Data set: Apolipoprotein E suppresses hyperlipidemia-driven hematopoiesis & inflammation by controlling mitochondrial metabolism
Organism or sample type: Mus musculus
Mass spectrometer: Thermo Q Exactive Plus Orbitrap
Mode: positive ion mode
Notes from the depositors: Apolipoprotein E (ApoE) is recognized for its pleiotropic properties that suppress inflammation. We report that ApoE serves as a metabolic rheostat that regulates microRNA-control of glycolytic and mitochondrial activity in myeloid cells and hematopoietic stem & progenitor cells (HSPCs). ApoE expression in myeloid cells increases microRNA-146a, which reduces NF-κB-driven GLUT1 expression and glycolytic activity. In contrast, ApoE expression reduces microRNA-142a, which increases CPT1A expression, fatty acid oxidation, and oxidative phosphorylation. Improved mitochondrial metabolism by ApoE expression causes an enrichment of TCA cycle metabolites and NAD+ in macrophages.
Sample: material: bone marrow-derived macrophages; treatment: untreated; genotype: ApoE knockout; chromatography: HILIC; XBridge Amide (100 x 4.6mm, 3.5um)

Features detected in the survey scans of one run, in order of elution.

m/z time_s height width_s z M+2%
222.0049 742 8.9e5 70 - -
78.9557 742 1.8e5 61 - -
349.0541 742 1.6e5 12 - -
438.1717 742 1.3e5 11 - -
483.1214 742 9.2e4 9 - -
262.1035 742 7.8e4 21 - -
160.9014 742 7.4e4 19 - -
122.9454 742 7.0e4 53 - -
104.9975 742 5.5e4 14 - -
371.0359 742 4.6e4 11 - -
460.1539 742 3.9e4 7 - -
267.0061 742 3.9e4 14 - -
139.0179 742 3.4e4 43 - -
278.9553 744 9.6e4 55 - -
138.9064 744 4.0e4 9 - -
164.9300 745 6.9e4 14 - -
265.0409 745 5.4e4 7 - -
409.1827 745 3.0e4 40 - -
489.1145 747 4.3e5 9 1 -
221.0768 747 3.4e5 10 - -
681.0985 747 1.2e5 7 - -
511.0964 747 9.9e4 9 - -
243.0588 747 4.5e4 9 - -
192.2310 747 4.2e4 50 - -
158.9220 747 4.2e4 16 - -
180.9037 747 3.2e4 9 - -
637.1355 749 9.9e5 10 1 5
336.1399 749 6.4e5 14 - -
324.0587 749 4.8e5 12 1 -
659.1175 749 3.9e5 9 1 -
335.0737 749 2.2e5 10 - -
358.1218 749 1.7e5 12 - -
653.1093 749 1.2e5 9 - -
346.0399 749 8.3e4 12 - -
675.0903 749 7.5e4 9 - -
357.0556 749 7.3e4 7 - -
112.0506 749 5.9e4 17 - -
238.8530 749 5.9e4 12 - -
262.8975 750 8.5e4 17 - -
222.8790 750 5.0e4 17 - -
